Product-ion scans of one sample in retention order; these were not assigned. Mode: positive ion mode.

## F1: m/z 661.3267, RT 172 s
319.2231 (11)  320.2273 (4)  320.2591 (7)  321.1276 (3)  321.1692 (4)
321.2399 (100)  322.2401 (33)  323.1471 (5)  323.2487 (16)  325.1941 (7)
341.0963 (4)  363.0758 (68)  364.0820 (16)  367.2116 (7)

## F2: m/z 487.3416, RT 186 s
347.1617 (100)

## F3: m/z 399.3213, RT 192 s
149.1299 (20)  161.1323 (21)  202.1742 (13)  204.1861 (12)  215.1787 (21)
323.2562 (100)  341.2572 (54)  342.2574 (14)  356.1924 (12)  357.2790 (18)
359.2686 (35)  397.2362 (14)

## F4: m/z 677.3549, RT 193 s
321.2396 (10)  322.2383 (4)  323.1448 (4)  323.2556 (27)  324.2579 (6)
367.2462 (33)  368.2470 (5)  377.0913 (100)  378.0938 (19)  379.1015 (3)
381.2602 (7)  677.3613 (3)

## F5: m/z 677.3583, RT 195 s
321.2383 (4)  367.2455 (100)  368.2494 (18)  377.0921 (11)  378.0934 (3)
381.2614 (8)

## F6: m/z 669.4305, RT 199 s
159.0397 (8)  177.0882 (4)  243.1325 (97)  244.1364 (14)  345.2387 (9)
353.2281 (11)  354.2319 (12)  355.2632 (25)  357.1549 (5)  357.2020 (100)
358.2044 (19)  362.2737 (4)  373.2698 (5)  381.2536 (6)

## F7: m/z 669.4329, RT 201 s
195.1001 (7)  243.1328 (100)  244.1364 (10)  335.2201 (8)  345.2420 (13)
353.2277 (9)  354.2315 (6)  355.2621 (25)  356.2627 (8)  357.2012 (95)
358.2066 (28)  362.2637 (7)  367.2465 (11)  369.1984 (5)

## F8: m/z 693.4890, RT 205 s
243.1319 (10)  334.2341 (4)  335.2189 (6)  345.2403 (5)  357.2019 (5)
379.2122 (3)  379.2834 (5)  381.1980 (3)  381.2610 (100)  382.2630 (19)
383.2663 (4)  691.4095 (3)

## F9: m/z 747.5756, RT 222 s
149.1329 (11)  163.1476 (44)  181.1576 (58)  199.1695 (26)  339.1604 (12)
339.2687 (16)  357.2786 (58)  358.2818 (20)  399.3253 (100)  400.3326 (25)
433.2937 (16)  435.3072 (11)  437.1963 (12)  437.2900 (16)

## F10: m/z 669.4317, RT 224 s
213.1646 (3)  243.1328 (6)  245.1534 (4)  319.2442 (5)  337.2499 (3)
355.2628 (100)  356.2676 (30)  357.2007 (5)  357.2734 (5)  367.2464 (4)
373.2740 (20)  374.2765 (8)  381.2576 (3)

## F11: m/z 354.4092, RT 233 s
156.1371 (8)  159.1151 (1)  171.1176 (1)  174.1466 (2)  298.3426 (8)
299.3508 (4)  354.4093 (100)

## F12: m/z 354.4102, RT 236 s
155.1075 (1)  156.1376 (8)  296.3264 (1)  298.3445 (5)  299.3510 (1)
352.3616 (1)  354.4088 (100)

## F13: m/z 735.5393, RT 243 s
271.0998 (4)  363.2491 (8)  376.2832 (6)  381.2619 (33)  382.2655 (5)
395.2764 (100)  396.2811 (20)  397.2854 (4)  409.2922 (7)

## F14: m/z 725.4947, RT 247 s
187.0717 (9)  243.1327 (97)  244.1376 (15)  355.2797 (5)  376.2786 (10)
381.2614 (31)  382.2652 (30)  383.2666 (7)  385.2335 (100)  386.2352 (24)
387.2421 (3)  390.2970 (8)  395.2404 (3)

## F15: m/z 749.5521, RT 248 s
155.0306 (5)  263.1980 (7)  381.2624 (4)  395.2419 (19)  395.2736 (7)
409.2928 (100)  410.2961 (23)

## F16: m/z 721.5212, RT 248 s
237.1166 (4)  243.1323 (37)  255.1269 (8)  273.1372 (15)  376.2830 (6)
377.2882 (9)  378.2913 (4)  381.2617 (100)  382.2632 (26)  383.2642 (4)
385.2320 (28)  395.2422 (6)  397.2291 (5)  721.5123 (7)

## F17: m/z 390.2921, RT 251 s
163.1473 (100)  164.1505 (32)  166.0873 (9)  181.1572 (69)  182.1615 (13)
185.1287 (3)  199.1693 (21)  390.2976 (20)

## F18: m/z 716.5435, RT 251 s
155.0285 (5)  237.1163 (10)  243.1370 (5)  255.1259 (13)  263.1981 (5)
273.1367 (15)  363.2524 (7)  375.2857 (6)  376.2816 (100)  377.2875 (21)
378.2939 (8)  379.2175 (8)  395.2416 (12)  397.2257 (7)

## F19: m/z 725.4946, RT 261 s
153.1275 (6)  163.1467 (3)  167.1427 (4)  171.1369 (4)  181.1574 (7)
187.0706 (9)  199.1695 (3)  243.1331 (100)  244.1365 (13)  385.2326 (95)
386.2369 (22)  387.2376 (3)  390.2987 (9)

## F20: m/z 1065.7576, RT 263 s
243.1327 (18)  385.2327 (100)  386.2359 (22)

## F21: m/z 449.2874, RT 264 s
149.1304 (1)  163.1474 (2)  251.1246 (22)  252.1278 (3)  252.2357 (2)
253.2354 (2)  269.2570 (1)  271.0993 (3)  335.2190 (38)  336.2232 (7)
446.4040 (4)  447.3167 (2)  447.3967 (7)  449.2886 (100)

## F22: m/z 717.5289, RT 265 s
363.2525 (29)  363.2868 (100)  364.2548 (7)  364.2907 (23)  365.2945 (3)
376.2809 (5)  377.2665 (33)  378.2693 (8)

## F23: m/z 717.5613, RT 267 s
363.2543 (22)  363.2875 (100)  364.2898 (24)  376.2826 (3)  377.2662 (21)
378.2709 (5)

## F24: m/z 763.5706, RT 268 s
363.2863 (4)  377.2667 (11)  390.2968 (5)  395.2759 (11)  407.2759 (3)
409.2922 (100)  410.2973 (25)  411.2990 (4)  412.2838 (7)  423.3096 (9)
424.3128 (3)

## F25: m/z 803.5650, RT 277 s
335.2202 (8)  404.3152 (4)  423.3105 (3)  447.3929 (4)  449.2870 (100)
450.2915 (24)  451.3382 (42)  452.3420 (10)  463.3034 (6)  465.3247 (3)

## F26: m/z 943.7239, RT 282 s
337.2525 (4)  355.2629 (100)  356.2664 (26)  357.2698 (4)  373.2735 (14)
374.2778 (4)

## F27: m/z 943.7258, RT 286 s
161.1332 (6)  179.1777 (9)  245.2262 (42)  263.2368 (74)  264.2384 (12)
281.2484 (13)  337.2510 (6)  337.3097 (53)  338.3136 (18)  355.2630 (100)
356.2660 (36)  373.2724 (17)  477.3506 (7)  611.4280 (9)

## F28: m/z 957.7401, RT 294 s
153.1273 (4)  245.1530 (5)  337.2538 (3)  355.2634 (100)  356.2664 (25)
357.2720 (5)  373.2737 (13)  374.2774 (4)  593.4168 (8)

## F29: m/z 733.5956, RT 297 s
153.1272 (3)  363.2864 (5)  365.3025 (100)  366.3062 (19)  391.2822 (30)
392.2860 (7)

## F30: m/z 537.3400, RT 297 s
169.0468 (14)  221.1486 (8)  240.2346 (9)  249.1811 (10)  284.2953 (76)
285.2967 (14)  295.1909 (11)  338.3128 (8)  339.1788 (48)  391.2823 (100)
392.2866 (28)  535.3389 (11)  535.3907 (8)  537.3396 (31)

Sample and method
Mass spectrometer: maXis
This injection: method: LC-MS/MS, maXis Q-ToF, positive mode; material: synthetic acyl ester mixture with fatty acid C12:1; run type: standard
Study: Synthetic mixtures of acyl esters
